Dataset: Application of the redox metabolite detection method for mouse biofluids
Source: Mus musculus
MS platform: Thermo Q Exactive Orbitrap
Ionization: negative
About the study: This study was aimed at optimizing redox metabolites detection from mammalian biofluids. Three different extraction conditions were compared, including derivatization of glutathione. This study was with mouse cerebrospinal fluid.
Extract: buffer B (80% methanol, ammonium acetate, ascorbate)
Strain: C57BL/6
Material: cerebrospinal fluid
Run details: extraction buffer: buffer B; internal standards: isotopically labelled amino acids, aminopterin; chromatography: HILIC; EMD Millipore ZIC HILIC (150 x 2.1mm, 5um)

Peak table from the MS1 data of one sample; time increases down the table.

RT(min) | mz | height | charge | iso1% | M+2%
8.73 | 123.045 | 1.9e4 | - | - | -
8.73 | 353.200 | 1.9e4 | - | - | -
8.73 | 166.051 | 1.7e4 | - | - | -
8.73 | 183.139 | 1.7e4 | - | - | -
8.75 | 113.036 | 1.3e5 | - | - | -
8.75 | 74.025 | 2.9e4 | - | - | -
8.75 | 130.999 | 2.3e4 | - | - | -
8.75 | 139.015 | 2.0e4 | - | - | -
8.75 | 190.036 | 1.8e4 | - | - | -
8.77 | 303.125 | 9.4e4 | - | - | -
8.78 | 185.020 | 1.2e5 | - | - | -
8.78 | 218.033 | 4.7e4 | - | - | -
8.78 | 187.061 | 2.6e4 | - | - | -
8.78 | 166.066 | 2.1e4 | - | - | -
8.80 | 131.035 | 1.2e5 | - | - | -
8.80 | 130.062 | 5.2e4 | - | - | -
8.80 | 298.047 | 3.5e4 | - | - | -
8.80 | 266.151 | 2.7e4 | - | - | -
8.80 | 102.028 | 2.3e4 | - | - | -
8.80 | 261.059 | 1.8e4 | - | - | -
8.80 | 246.995 | 1.8e4 | - | - | -
8.80 | 262.057 | 1.8e4 | - | - | -
8.83 | 96.977 | 1.0e5 | - | - | -
8.83 | 343.137 | 7.3e4 | - | - | -
8.83 | 185.055 | 7.1e4 | - | - | -
8.83 | 162.070 | 6.1e4 | - | - | -
8.83 | 282.033 | 5.9e4 | - | - | -
8.83 | 162.077 | 4.1e4 | - | - | -
8.83 | 220.147 | 4.1e4 | - | - | -
8.83 | 134.047 | 3.1e4 | - | - | -
8.83 | 103.004 | 3.0e4 | - | - | -
8.83 | 245.030 | 2.6e4 | - | - | -
8.83 | 165.997 | 2.4e4 | - | - | -
8.83 | 174.956 | 2.3e4 | - | - | -
8.83 | 294.180 | 2.3e4 | - | - | -
8.83 | 227.129 | 2.0e4 | - | - | -
8.83 | 151.051 | 1.9e4 | - | - | -
8.83 | 473.239 | 1.9e4 | - | - | -
8.85 | 359.120 | 9.6e4 | 1 | 20 | -
8.85 | 333.050 | 6.6e4 | 1 | 5 | -
8.85 | 83.014 | 6.1e4 | - | - | -
8.85 | 307.084 | 5.8e4 | - | - | -
8.85 | 176.044 | 4.3e4 | - | - | -
8.85 | 146.961 | 3.7e4 | - | - | -
8.85 | 133.014 | 3.5e4 | - | - | -
8.85 | 334.126 | 3.4e4 | - | - | -
8.85 | 72.993 | 3.2e4 | - | - | -
8.85 | 309.174 | 2.7e4 | - | - | -
8.85 | 130.051 | 2.7e4 | - | - | -
8.85 | 196.011 | 2.5e4 | - | - | -
8.85 | 201.113 | 2.4e4 | - | - | -
8.85 | 123.009 | 2.4e4 | - | - | -
8.85 | 261.025 | 2.2e4 | - | - | -
8.85 | 293.010 | 2.2e4 | - | - | -
8.85 | 188.057 | 1.8e4 | - | - | -
8.85 | 190.036 | 1.8e4 | - | - | -
8.85 | 153.031 | 1.7e4 | - | - | -
8.85 | 353.201 | 1.7e4 | - | - | -
8.87 | 360.011 | 2.0e4 | - | - | -
8.88 | 149.046 | 5.1e4 | - | - | -
8.88 | 125.024 | 4.8e4 | - | - | -
8.88 | 163.113 | 2.4e4 | - | - | -
8.88 | 173.046 | 2.3e4 | - | - | -
8.88 | 198.050 | 2.1e4 | - | - | -
8.88 | 86.970 | 1.8e4 | - | - | -
8.88 | 108.046 | 1.7e4 | - | - | -
8.90 | 112.986 | 8.0e4 | - | - | -
8.90 | 310.126 | 7.8e4 | - | - | -
8.90 | 463.093 | 4.5e4 | - | - | -
8.90 | 152.044 | 4.4e4 | - | - | -
8.90 | 205.053 | 3.7e4 | - | - | -
8.90 | 141.006 | 3.7e4 | - | - | -
8.90 | 258.008 | 3.3e4 | - | - | -
8.90 | 247.063 | 3.2e4 | - | - | -
8.90 | 223.134 | 3.1e4 | - | - | -
8.90 | 224.065 | 3.0e4 | - | - | -
8.90 | 188.020 | 3.0e4 | - | - | -
8.90 | 72.017 | 1.9e4 | - | - | -
8.90 | 190.955 | 1.7e4 | - | - | -
8.90 | 298.990 | 1.7e4 | - | - | -
8.90 | 142.051 | 1.7e4 | - | - | -
8.92 | 547.169 | 1.2e5 | 1 | 25 | -
8.92 | 546.172 | 2.6e4 | - | - | -
8.93 | 95.014 | 8.1e4 | - | - | -
8.93 | 141.017 | 7.4e4 | - | - | -
8.93 | 180.060 | 4.0e4 | - | - | -
8.93 | 167.037 | 2.1e4 | - | - | -
8.93 | 169.098 | 2.1e4 | - | - | -
8.93 | 192.037 | 1.7e4 | - | - | -
8.95 | 99.009 | 1.1e5 | - | - | -
8.95 | 115.004 | 1.0e5 | - | - | -
8.95 | 212.065 | 3.7e4 | - | - | -
8.95 | 94.030 | 1.8e4 | - | - | -
8.98 | 96.977 | 9.6e4 | - | - | -
8.98 | 361.007 | 7.9e4 | 1 | 7 | -
8.98 | 83.014 | 5.1e4 | - | - | -
8.98 | 217.047 | 4.5e4 | - | - | -
8.98 | 97.030 | 2.9e4 | - | - | -
8.98 | 221.182 | 2.8e4 | - | - | -
8.98 | 372.067 | 2.4e4 | - | - | -
